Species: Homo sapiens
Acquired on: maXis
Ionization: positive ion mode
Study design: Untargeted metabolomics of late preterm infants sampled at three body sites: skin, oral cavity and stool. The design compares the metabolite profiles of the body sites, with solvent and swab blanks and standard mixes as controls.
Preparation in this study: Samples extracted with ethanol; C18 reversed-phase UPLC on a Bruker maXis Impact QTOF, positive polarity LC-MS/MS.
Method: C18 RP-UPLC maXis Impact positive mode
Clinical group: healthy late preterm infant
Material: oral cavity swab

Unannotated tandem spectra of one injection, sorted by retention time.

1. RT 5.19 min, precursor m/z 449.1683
{"mz": [105.0349, 149.0204, 149.0590, 163.0138, 215.0214, 229.0698, 327.1362, 337.0225, 338.0229, 355.0323, 393.0831, 394.0838, 447.2717, 449.1740], "abundance": [1146, 920, 4995, 797, 597, 2725, 2220, 8989, 943, 714, 4312, 917, 1709, 10000]}

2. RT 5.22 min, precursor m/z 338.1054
{"mz": [105.0341, 136.9992, 147.1148, 149.0596, 149.0941, 163.0733, 175.1082, 178.9984, 197.0120, 215.0209, 285.0623, 338.1050], "abundance": [2988, 1285, 1431, 2779, 1269, 1977, 1238, 2024, 2861, 4659, 1222, 10000]}

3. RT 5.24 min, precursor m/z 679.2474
{"mz": [149.0585, 165.0546, 335.2180, 337.1017, 338.1046, 351.1768, 351.2056, 353.0973, 354.0997, 365.1335, 366.1370, 367.1140], "abundance": [250, 277, 238, 1757, 386, 208, 213, 10000, 1013, 3528, 874, 316]}

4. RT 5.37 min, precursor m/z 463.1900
{"mz": [105.0313, 131.0832, 149.0590, 227.1230, 233.0753, 243.0805, 261.1069, 285.0596, 347.1064, 348.1094, 461.2120, 461.2477, 461.2793, 463.1897], "abundance": [146, 117, 264, 107, 328, 247, 129, 124, 2173, 370, 188, 226, 200, 10000]}

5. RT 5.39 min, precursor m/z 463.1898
{"mz": [105.0332, 149.0584, 150.0598, 233.0761, 243.0818, 244.0876, 261.1041, 295.0892, 341.1569, 347.1064, 348.1092, 461.2420, 461.2825, 463.1890], "abundance": [130, 273, 172, 530, 953, 176, 143, 127, 139, 1915, 348, 297, 261, 10000]}

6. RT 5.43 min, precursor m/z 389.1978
{"mz": [105.0696, 140.0038, 149.0092, 154.0002, 163.0058, 182.0320, 201.0421, 208.9952, 210.0625, 219.0518, 237.0617, 265.0564, 306.9946, 321.1189], "abundance": [3240, 10000, 3557, 5791, 3696, 2683, 2568, 3274, 2261, 5825, 5596, 2856, 2729, 5278]}

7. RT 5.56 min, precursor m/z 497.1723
{"mz": [215.0199, 233.0739, 261.1055, 262.1151, 267.0512, 283.1740, 285.0625, 303.0334, 381.0907, 382.0950, 495.1812, 495.2488, 495.3041, 497.1716], "abundance": [622, 1709, 3423, 368, 331, 480, 456, 297, 1149, 372, 331, 331, 307, 10000]}

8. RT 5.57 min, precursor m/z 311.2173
{"mz": [83.0496, 95.0839, 105.0325, 107.0873, 109.1009, 121.0985, 131.0801, 135.1165, 139.0716, 149.0582, 178.9964, 197.0085, 215.0231, 291.1921], "abundance": [553, 1133, 4993, 549, 708, 505, 576, 469, 491, 10000, 629, 815, 894, 704]}

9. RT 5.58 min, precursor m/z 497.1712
{"mz": [125.0952, 129.0508, 133.0848, 149.0584, 215.0186, 233.0725, 261.1064, 267.0502, 277.0669, 283.1722, 285.0574, 381.0875, 407.0489, 497.1719], "abundance": [246, 389, 269, 334, 269, 261, 1621, 453, 1008, 338, 354, 509, 288, 10000]}

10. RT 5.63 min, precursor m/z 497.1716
{"mz": [133.0848, 149.0584, 157.0811, 215.0175, 233.0748, 234.0799, 261.1060, 262.1069, 267.0534, 285.0586, 305.0954, 381.0913, 382.0938, 497.1715], "abundance": [147, 258, 184, 112, 1106, 130, 974, 135, 211, 144, 152, 939, 238, 10000]}

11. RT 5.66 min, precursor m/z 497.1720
{"mz": [133.0864, 157.0809, 215.0213, 233.0755, 234.0776, 261.1057, 262.1085, 267.0502, 285.0577, 305.0965, 375.1387, 381.0899, 382.0933, 497.1714], "abundance": [129, 120, 116, 1401, 259, 754, 118, 142, 197, 192, 106, 1409, 264, 10000]}

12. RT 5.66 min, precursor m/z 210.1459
{"mz": [77.0401, 94.0634, 95.0484, 105.0325, 106.0380, 107.0736, 149.0581, 164.1408], "abundance": [698, 892, 1414, 10000, 629, 438, 4978, 956]}

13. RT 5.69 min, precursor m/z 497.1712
{"mz": [129.0504, 149.0586, 157.0802, 233.0748, 234.0783, 261.1053, 277.0642, 285.0626, 305.0942, 375.1374, 381.0893, 382.0912, 383.0967, 497.1711], "abundance": [75, 116, 124, 3435, 472, 251, 209, 75, 160, 73, 3315, 767, 104, 10000]}

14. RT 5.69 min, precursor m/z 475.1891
{"mz": [105.0319, 135.1134, 149.0212, 149.0582, 150.0610, 163.0732, 193.0830, 207.0611, 233.0743, 257.0942, 261.1042, 355.1658, 361.1249, 473.3003], "abundance": [1559, 285, 560, 10000, 1153, 1039, 462, 224, 298, 394, 282, 283, 429, 337]}

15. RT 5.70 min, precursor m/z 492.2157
{"mz": [105.0324, 129.0508, 149.0232, 149.0579, 150.0617, 163.0722, 193.0472, 193.0835, 233.0750, 277.0623, 285.0593, 381.0890, 489.3192, 490.3123], "abundance": [2202, 423, 784, 10000, 1335, 1713, 303, 614, 3071, 640, 466, 2869, 370, 296]}

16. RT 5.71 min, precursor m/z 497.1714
{"mz": [105.0330, 129.0504, 149.0563, 163.0721, 233.0749, 234.0768, 261.1063, 277.0646, 278.0672, 285.0610, 375.1374, 381.0885, 382.0924, 497.1714], "abundance": [110, 647, 93, 96, 2118, 309, 475, 1854, 263, 100, 338, 2032, 332, 10000]}

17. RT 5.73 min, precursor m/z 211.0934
{"mz": [77.0384, 95.0494, 105.0327, 106.0354, 131.0822, 149.0573, 150.0601], "abundance": [573, 1381, 10000, 1416, 299, 5381, 385]}

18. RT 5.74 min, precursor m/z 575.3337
{"mz": [125.0942, 171.0991, 189.1093, 227.1251, 245.1349, 261.1064, 337.0996, 338.1020, 365.1307, 369.2213, 387.2316, 415.2265, 539.3158, 557.3202], "abundance": [3550, 2908, 4595, 6074, 2087, 6123, 10000, 2321, 2341, 2465, 3745, 1597, 1100, 1470]}

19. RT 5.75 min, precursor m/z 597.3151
{"mz": [105.0318, 125.0940, 133.0831, 149.0573, 211.0918, 227.1287, 285.0611, 337.1019, 407.0511, 408.0502, 409.2110, 410.2104, 595.3344, 597.3153], "abundance": [620, 562, 616, 718, 1186, 865, 828, 1047, 3311, 798, 2576, 616, 2942, 10000]}

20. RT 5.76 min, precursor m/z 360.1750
{"mz": [93.0718, 95.0859, 105.0321, 106.0360, 121.0266, 149.0587, 163.0725, 164.0765, 179.0700, 197.0127, 215.0153, 285.0579], "abundance": [532, 546, 5981, 1064, 1350, 2042, 10000, 1604, 692, 832, 718, 559]}

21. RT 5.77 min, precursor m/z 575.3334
{"mz": [125.0945, 143.1046, 171.0988, 189.1106, 227.1232, 245.1328, 261.1053, 262.1088, 337.1003, 338.1037, 365.1316, 369.2205, 387.2309, 415.2273], "abundance": [1088, 455, 540, 1049, 1946, 717, 5527, 742, 10000, 1931, 2277, 581, 947, 433]}

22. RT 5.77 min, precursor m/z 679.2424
{"mz": [337.0994, 338.1014, 365.1309, 366.1344, 367.1384, 383.1663, 677.4295], "abundance": [4402, 1035, 10000, 1997, 279, 205, 326]}

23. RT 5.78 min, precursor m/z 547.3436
{"mz": [233.0755, 234.0766, 261.1054, 335.2116, 337.1003, 338.1039, 339.1074, 429.2508, 431.2700, 433.2836, 487.3102, 489.3088, 545.3474, 547.3433], "abundance": [1721, 464, 360, 575, 9795, 2334, 298, 408, 666, 260, 330, 244, 2433, 10000]}

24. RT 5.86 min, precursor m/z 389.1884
{"mz": [81.0690, 91.0524, 105.0314, 105.0682, 119.0471, 120.0502, 133.0975, 137.0581, 149.0191, 149.0576, 197.0084, 215.0165, 233.0753, 389.1879], "abundance": [446, 757, 908, 683, 10000, 1453, 375, 645, 487, 408, 845, 570, 766, 3950]}

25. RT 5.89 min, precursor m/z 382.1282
{"mz": [105.0325, 107.0840, 149.0576, 197.0080, 215.0188, 243.0989, 293.2092, 382.1249], "abundance": [3341, 2316, 1902, 2049, 7682, 2194, 2024, 10000]}

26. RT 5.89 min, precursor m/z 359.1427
{"mz": [105.0317, 106.0358, 121.0262, 122.0306, 149.0573, 163.0732, 164.0766, 179.0675, 180.0702, 197.0070, 357.1981], "abundance": [8691, 811, 9971, 317, 431, 10000, 1049, 4480, 848, 452, 262]}

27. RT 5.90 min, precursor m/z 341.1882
{"mz": [95.0847, 105.0320, 105.0663, 106.0338, 109.0628, 163.0728, 164.0786, 197.0064, 215.0198, 229.0729, 247.0803, 269.1328, 285.1245, 341.1864], "abundance": [315, 9756, 515, 601, 482, 10000, 386, 397, 445, 315, 308, 341, 1127, 4602]}

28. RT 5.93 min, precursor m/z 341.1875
{"mz": [105.0318, 105.0698, 106.0372, 149.0591, 163.0723, 197.0087, 215.0190, 269.1316, 285.1233, 341.1882], "abundance": [10000, 446, 685, 442, 9663, 491, 950, 535, 858, 5293]}

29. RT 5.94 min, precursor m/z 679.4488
{"mz": [245.0419, 335.2148, 337.0992, 338.1013, 349.1407, 363.1159, 365.1294, 366.1334, 367.1460, 369.1834, 677.4338, 679.4487], "abundance": [165, 318, 3000, 458, 151, 649, 6216, 1450, 352, 226, 267, 10000]}

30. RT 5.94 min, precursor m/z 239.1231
{"mz": [77.0373, 95.0481, 105.0321, 106.0351, 121.0251, 163.0288, 163.0721, 197.0083, 213.0101, 215.0182], "abundance": [582, 1005, 10000, 1032, 376, 326, 2358, 392, 306, 896]}

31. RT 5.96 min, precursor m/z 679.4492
{"mz": [335.2146, 337.1002, 338.1022, 363.1131, 364.1199, 365.1296, 365.2214, 366.1334, 367.1386, 367.2001, 677.4330, 679.4496], "abundance": [136, 2698, 569, 358, 130, 5845, 182, 1254, 199, 197, 220, 10000]}

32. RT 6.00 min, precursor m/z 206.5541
{"mz": [77.0388, 95.0482, 105.0330, 106.0367, 150.9830, 160.9883, 165.9881, 168.9941, 178.9978, 197.0089, 198.0137], "abundance": [2100, 1543, 10000, 435, 1270, 2178, 357, 477, 3679, 6201, 473]}

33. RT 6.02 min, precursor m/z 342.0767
{"mz": [95.0490, 105.0322, 106.0356, 149.0573, 150.0607, 150.9815, 163.0724, 168.9914, 195.0069, 212.9811, 230.9915, 238.9961, 265.0098, 283.0211], "abundance": [742, 10000, 850, 7021, 705, 1903, 1035, 704, 1161, 1293, 611, 2079, 595, 2319]}

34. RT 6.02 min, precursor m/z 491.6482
{"mz": [105.0321, 149.0573, 150.0607, 178.9985, 197.0089, 215.0193, 267.0496, 285.0596, 334.0910, 335.0935, 371.0741, 389.0842, 475.0988, 476.1024], "abundance": [3962, 6069, 654, 378, 652, 948, 709, 886, 10000, 1189, 1293, 894, 3003, 837]}

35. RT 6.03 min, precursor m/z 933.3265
{"mz": [469.0391, 619.2147, 620.2181, 621.2166, 622.2170, 637.2247, 638.2285], "abundance": [803, 10000, 3464, 1062, 219, 1033, 343]}

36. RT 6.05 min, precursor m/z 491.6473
{"mz": [105.0322, 149.0573, 150.0605, 178.9986, 197.0088, 215.0191, 267.0497, 285.0592, 334.0907, 335.0936, 371.0745, 389.0842, 475.0985, 476.1021], "abundance": [3840, 6055, 640, 398, 662, 1006, 663, 818, 10000, 1204, 1288, 908, 2913, 887]}

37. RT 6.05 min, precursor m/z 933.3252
{"mz": [469.0391, 619.2142, 620.2176, 621.2151, 622.2150, 637.2239, 638.2278], "abundance": [807, 10000, 3545, 1086, 224, 1023, 342]}

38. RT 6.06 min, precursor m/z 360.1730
{"mz": [105.0318, 106.0350, 149.0569, 150.0604], "abundance": [3240, 274, 10000, 1063]}

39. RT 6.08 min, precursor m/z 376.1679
{"mz": [105.0318, 149.0569, 150.0603], "abundance": [1998, 10000, 1008]}

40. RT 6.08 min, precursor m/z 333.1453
{"mz": [105.0320, 106.0350, 149.0569, 150.0603, 178.9982, 197.0085, 215.0188], "abundance": [3772, 331, 10000, 1040, 433, 768, 1187]}

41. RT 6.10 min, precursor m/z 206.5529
{"mz": [56.9664, 77.0390, 95.0474, 105.0316, 106.0367, 150.9808, 160.9875, 178.9992, 197.0079, 198.0109], "abundance": [738, 1278, 3601, 8809, 1220, 1512, 1804, 5361, 10000, 672]}

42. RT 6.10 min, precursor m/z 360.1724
{"mz": [105.0318, 106.0370, 149.0566, 150.0599, 163.0719], "abundance": [3975, 261, 10000, 1307, 976]}

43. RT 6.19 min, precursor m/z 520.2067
{"mz": [99.0430, 105.0319, 149.0568, 150.0591, 193.0813, 271.0672, 333.0873, 337.1206], "abundance": [217, 1165, 10000, 1021, 807, 359, 201, 542]}

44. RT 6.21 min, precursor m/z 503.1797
{"mz": [99.0422, 105.0315, 149.0564, 150.0601, 193.0809, 282.0771, 373.2200], "abundance": [275, 1365, 10000, 1046, 428, 799, 202]}

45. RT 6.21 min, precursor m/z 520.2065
{"mz": [99.0412, 105.0315, 149.0565, 150.0602, 184.0696, 193.0818, 337.1221, 517.3790], "abundance": [263, 994, 10000, 968, 1746, 627, 418, 225]}

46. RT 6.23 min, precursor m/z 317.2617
{"mz": [81.0690, 95.0843, 105.0318, 106.0348, 109.0992, 149.0565, 150.0598], "abundance": [252, 341, 3677, 286, 256, 10000, 1005]}

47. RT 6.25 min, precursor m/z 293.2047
{"mz": [81.0681, 95.0477, 105.0311, 121.0628, 149.0950, 151.1081, 160.9898, 163.1089, 165.1237, 178.9991, 197.0070, 215.0177, 275.1994, 293.2050], "abundance": [510, 1464, 1501, 1141, 613, 3372, 557, 599, 739, 739, 2086, 3972, 683, 10000]}

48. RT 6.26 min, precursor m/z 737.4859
{"mz": [149.0574, 337.0997, 373.2172, 407.0421, 421.1785, 614.2671, 674.2931, 675.2877, 734.3060, 734.4416, 735.3123, 735.4014, 735.4750, 737.4872], "abundance": [84, 119, 107, 92, 93, 119, 332, 142, 457, 87, 198, 93, 208, 10000]}

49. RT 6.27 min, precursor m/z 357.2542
{"mz": [95.0838, 105.0321, 149.0581, 163.0742, 197.0059, 215.0167, 249.0599, 337.1948, 355.2093, 355.2720, 357.2536], "abundance": [289, 1276, 503, 1133, 486, 297, 217, 263, 328, 529, 10000]}

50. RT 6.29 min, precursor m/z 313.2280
{"mz": [105.0315, 149.0565, 150.0597, 249.0589, 293.2054, 313.2274], "abundance": [3616, 10000, 669, 218, 289, 1274]}

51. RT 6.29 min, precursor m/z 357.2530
{"mz": [105.0308, 142.1580, 149.0551, 163.0719, 174.9911, 192.9970, 197.0064, 215.0153, 231.0498, 249.0589, 267.0667, 296.2541, 333.1131, 357.2532], "abundance": [870, 335, 417, 1214, 269, 414, 296, 273, 797, 2296, 590, 262, 257, 10000]}

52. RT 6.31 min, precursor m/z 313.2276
{"mz": [105.0312, 149.0561, 150.0605, 293.2044, 313.2276], "abundance": [3689, 10000, 463, 513, 1771]}

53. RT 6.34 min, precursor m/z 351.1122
{"mz": [89.0588, 105.0328, 133.0827, 149.0545, 179.0008, 197.0083, 215.0183, 329.1954, 351.1130], "abundance": [973, 1678, 684, 1038, 836, 562, 670, 547, 10000]}

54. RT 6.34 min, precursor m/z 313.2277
{"mz": [105.0315, 149.0564, 150.0594, 313.2274], "abundance": [3491, 10000, 568, 1980]}

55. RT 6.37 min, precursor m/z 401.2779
{"mz": [105.0323, 149.0553, 155.0688, 156.0765, 163.0705, 197.0064, 204.0379, 215.0163, 289.0756, 345.1359, 346.1365, 399.1759, 399.2957, 401.2779], "abundance": [186, 155, 141, 358, 76, 90, 93, 156, 69, 432, 84, 300, 78, 10000]}

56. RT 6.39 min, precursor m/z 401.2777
{"mz": [105.0321, 123.0761, 149.0569, 154.0607, 155.0689, 156.0770, 157.0824, 204.0399, 212.1380, 215.0158, 333.1990, 345.1347, 399.1744, 401.2781], "abundance": [266, 203, 266, 269, 1166, 1615, 226, 518, 510, 123, 136, 125, 1146, 10000]}

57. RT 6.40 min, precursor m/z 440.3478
{"mz": [85.1011, 89.0576, 105.0321, 131.0774, 133.0833, 141.1610, 149.0555, 159.1151, 162.9747, 177.1083, 180.9838, 283.1696, 285.0581, 399.0667], "abundance": [2186, 9175, 4749, 1666, 10000, 1631, 5054, 1649, 2812, 3440, 2688, 3315, 2617, 2401]}

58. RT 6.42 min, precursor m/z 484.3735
{"mz": [85.0980, 89.0586, 105.0306, 121.0991, 133.0830, 177.1086, 197.0063, 285.0587, 327.1914, 401.3008, 419.1584, 419.3060, 447.3108, 467.3423], "abundance": [2084, 8027, 2852, 2040, 10000, 4890, 3552, 3486, 5327, 2500, 2062, 3640, 2346, 3486]}

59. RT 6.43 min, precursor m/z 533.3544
{"mz": [105.0305, 113.0541, 133.0842, 149.0564, 150.0600, 193.0823, 215.0138, 351.1339, 415.2759, 530.3443, 531.3478, 533.3549], "abundance": [164, 86, 60, 2773, 211, 320, 84, 78, 81, 94, 692, 10000]}

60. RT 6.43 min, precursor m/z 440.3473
{"mz": [85.0983, 89.0586, 105.0308, 133.0842, 149.0557, 161.0918, 177.1056, 197.0076, 215.0152, 233.0739, 283.1648, 399.0637, 417.0793, 423.3326], "abundance": [2732, 6240, 5532, 4373, 10000, 2830, 2830, 4277, 6558, 5239, 3538, 3506, 3152, 2766]}

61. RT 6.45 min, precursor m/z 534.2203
{"mz": [105.0311, 113.0570, 149.0562, 150.0592, 193.0810, 347.1022, 351.1325], "abundance": [952, 234, 10000, 1023, 1143, 217, 215]}

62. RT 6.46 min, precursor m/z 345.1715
{"mz": [95.0495, 105.0310, 106.0348, 149.0563, 163.0705, 164.0751, 165.0836, 197.0084, 215.0379, 233.0487, 285.0307, 289.1111, 290.1064, 345.1712], "abundance": [340, 8794, 715, 503, 6685, 907, 337, 327, 814, 1292, 343, 4023, 311, 10000]}

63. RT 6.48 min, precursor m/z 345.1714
{"mz": [95.0509, 105.0314, 106.0348, 163.0716, 164.0742, 178.9931, 197.0049, 215.0179, 215.0410, 233.0482, 289.1092, 290.1156, 291.1125, 345.1709], "abundance": [336, 9878, 1007, 10000, 966, 356, 336, 613, 1190, 1575, 3091, 344, 323, 7417]}

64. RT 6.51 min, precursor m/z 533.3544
{"mz": [105.0318, 113.0572, 149.0562, 150.0595, 155.1032, 189.1178, 193.0775, 261.1039, 337.0948, 351.1373, 530.3384, 531.3485, 533.3544], "abundance": [206, 123, 3025, 230, 124, 135, 120, 146, 156, 148, 255, 1646, 10000]}

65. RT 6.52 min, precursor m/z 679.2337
{"mz": [149.0566, 337.0956, 338.0980, 339.1017, 365.1271, 366.1303, 367.1298, 677.4180], "abundance": [203, 5176, 788, 233, 10000, 1791, 359, 253]}

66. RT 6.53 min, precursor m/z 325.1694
{"mz": [79.0541, 98.9816, 110.9815, 128.9915, 136.9963, 138.9762, 155.0067, 156.9858, 157.9896, 178.9986, 197.0072, 213.0437, 215.0148, 323.1761], "abundance": [262, 3840, 1259, 262, 1730, 5854, 249, 10000, 272, 431, 637, 473, 959, 257]}

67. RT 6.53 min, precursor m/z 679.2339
{"mz": [337.0960, 338.0995, 365.1264, 366.1310], "abundance": [5537, 1020, 10000, 2251]}

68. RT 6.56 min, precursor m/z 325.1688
{"mz": [81.0699, 98.9819, 105.0312, 109.0009, 110.9822, 136.9953, 138.9759, 149.0536, 155.0045, 156.9857, 178.9966, 197.0076, 215.0175], "abundance": [455, 5811, 1317, 580, 1454, 2400, 4841, 748, 562, 10000, 814, 1149, 3584]}

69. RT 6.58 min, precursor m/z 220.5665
{"mz": [95.0484, 105.0323, 106.0356, 150.9792, 151.9832, 160.9855, 168.9893, 170.9884, 178.9954, 197.0068, 198.0093, 202.0116, 215.0175, 216.0191], "abundance": [1267, 7642, 499, 1990, 409, 1288, 1197, 409, 3503, 7065, 491, 429, 10000, 1139]}

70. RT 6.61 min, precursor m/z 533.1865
{"mz": [105.0309, 106.0342, 163.0708, 164.0744, 197.0057, 215.0168, 359.0703, 362.1176, 363.1196, 399.0998, 503.1235, 504.1269, 505.1269, 521.1328], "abundance": [10000, 878, 7627, 875, 856, 1365, 613, 7178, 969, 997, 9365, 3071, 628, 1143]}

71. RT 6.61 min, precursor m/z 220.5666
{"mz": [77.0375, 95.0462, 105.0313, 106.0362, 116.9976, 150.9802, 160.9857, 168.9912, 178.9960, 179.9974, 197.0062, 198.0119, 215.0168, 216.0206], "abundance": [953, 1415, 8457, 913, 800, 2556, 2051, 1443, 4141, 459, 7227, 682, 10000, 549]}

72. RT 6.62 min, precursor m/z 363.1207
{"mz": [95.0461, 105.0311, 106.0344, 160.9862, 163.0713, 164.0748, 178.9959, 197.0060, 215.0168, 216.0200, 359.0720], "abundance": [266, 10000, 1469, 422, 4370, 1078, 970, 1650, 2537, 211, 290]}

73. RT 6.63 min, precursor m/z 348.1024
{"mz": [105.0309, 106.0343, 107.0368, 149.0559, 150.0621, 160.9877, 163.0704, 164.0754, 165.0792, 178.9974, 197.0068, 198.0085, 215.0160, 319.0383], "abundance": [10000, 1895, 557, 3513, 695, 695, 1558, 1445, 634, 1537, 3069, 434, 4841, 419]}

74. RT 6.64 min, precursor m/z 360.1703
{"mz": [95.0473, 105.0309, 106.0352, 163.0708, 164.0736, 178.9969, 197.0075, 215.0169, 358.2592], "abundance": [380, 10000, 654, 9258, 775, 575, 873, 1357, 204]}

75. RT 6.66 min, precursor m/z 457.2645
{"mz": [105.0306, 149.0558, 163.0696, 313.1516, 454.1829, 457.2643], "abundance": [62, 85, 77, 130, 172, 10000]}

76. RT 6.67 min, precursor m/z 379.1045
{"mz": [77.0384, 105.0310, 106.0347, 163.0706, 164.0750, 215.0187, 353.1904, 379.1057], "abundance": [255, 7070, 324, 10000, 1150, 212, 237, 440]}

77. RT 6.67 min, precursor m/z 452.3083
{"mz": [89.0573, 105.0309, 107.0690, 111.0411, 145.1188, 149.0561, 155.0659, 157.0810, 163.1276, 173.0742, 217.1012, 255.1503, 295.0656, 317.1869], "abundance": [2087, 2605, 972, 1550, 3494, 2408, 10000, 2773, 4968, 1364, 2019, 985, 3774, 2369]}

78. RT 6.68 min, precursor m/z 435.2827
{"mz": [89.0585, 105.0302, 111.0406, 145.1182, 149.0575, 155.0659, 157.0815, 163.0697, 163.1288, 173.0771, 215.0151, 217.1017, 261.1254, 317.1857], "abundance": [2795, 1084, 1731, 1588, 1254, 10000, 2430, 789, 1708, 1534, 959, 879, 825, 1334]}

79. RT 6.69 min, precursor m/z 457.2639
{"mz": [105.0303, 149.0560, 215.0175, 295.0641, 313.1543, 454.1790, 455.1780, 457.2638], "abundance": [128, 153, 52, 57, 137, 475, 188, 10000]}

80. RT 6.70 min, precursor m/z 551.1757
{"mz": [105.0306, 149.0555, 150.0586, 193.0799], "abundance": [1024, 10000, 1042, 595]}

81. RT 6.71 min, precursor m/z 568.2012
{"mz": [105.0312, 149.0555, 150.0590, 193.0801, 199.1746, 227.1692, 233.0705, 295.0646, 340.2490, 381.0840], "abundance": [958, 10000, 1014, 976, 729, 1410, 350, 340, 626, 320]}

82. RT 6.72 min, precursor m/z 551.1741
{"mz": [105.0309, 149.0553, 150.0589, 163.0708, 193.0801, 548.3688], "abundance": [1135, 10000, 1008, 257, 711, 277]}

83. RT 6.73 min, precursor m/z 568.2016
{"mz": [105.0311, 149.0553, 150.0586, 163.0714, 193.0806, 199.1748, 227.1692, 228.1714, 233.0719, 295.2252, 340.2490, 341.2539], "abundance": [994, 10000, 972, 447, 1059, 821, 1691, 264, 348, 242, 674, 205]}

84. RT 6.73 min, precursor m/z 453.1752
{"mz": [105.0314, 133.0832, 149.0554, 163.0699, 197.0053, 215.0156, 273.1008, 282.1663, 285.0585, 331.1427, 332.1441, 333.1454, 450.2764, 453.1744], "abundance": [490, 251, 206, 629, 139, 188, 147, 199, 320, 2350, 469, 202, 202, 10000]}

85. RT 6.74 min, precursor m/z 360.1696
{"mz": [105.0307, 106.0341, 163.0707, 164.0736, 178.9960, 197.0063, 215.0159], "abundance": [9922, 680, 10000, 894, 466, 744, 1138]}

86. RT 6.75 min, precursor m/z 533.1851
{"mz": [105.0307, 163.0707, 164.0739, 215.0161, 301.1004, 362.1169, 363.1199, 381.0894, 399.0995, 400.1024, 503.1228, 504.1260, 521.1330, 522.1359], "abundance": [8979, 10000, 1191, 1411, 3069, 8438, 1075, 1416, 4797, 1125, 8760, 2771, 3032, 1077]}

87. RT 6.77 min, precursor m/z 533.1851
{"mz": [105.0307, 163.0705, 164.0741, 197.0063, 215.0165, 301.0999, 362.1169, 363.1199, 381.0898, 399.0994, 400.1026, 503.1226, 504.1264, 521.1323], "abundance": [9546, 10000, 1146, 989, 1467, 2900, 7046, 902, 1520, 5181, 1248, 7930, 2408, 2607]}

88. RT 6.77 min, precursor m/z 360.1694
{"mz": [105.0307, 106.0338, 163.0705, 164.0736, 178.9964, 197.0061, 215.0158], "abundance": [9512, 594, 10000, 989, 419, 739, 1110]}

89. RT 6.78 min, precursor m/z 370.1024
{"mz": [95.0455, 105.0306, 106.0335, 150.9794, 163.0706, 164.0737, 209.0192, 212.9786, 253.0078, 357.0323], "abundance": [461, 10000, 562, 226, 3813, 391, 291, 322, 644, 233]}

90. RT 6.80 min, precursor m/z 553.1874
{"mz": [105.0310, 106.0475, 149.0547, 163.0707, 164.0741, 233.0702, 293.2019, 333.0829, 334.0862, 370.2846, 388.2946, 431.1527, 432.1489, 553.1865], "abundance": [423, 365, 449, 545, 116, 134, 166, 2151, 356, 94, 205, 1346, 210, 10000]}

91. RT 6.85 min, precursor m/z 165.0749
{"mz": [77.0368, 78.0401, 95.0465, 96.0494, 105.0319, 106.0355], "abundance": [2749, 296, 3772, 280, 10000, 1459]}
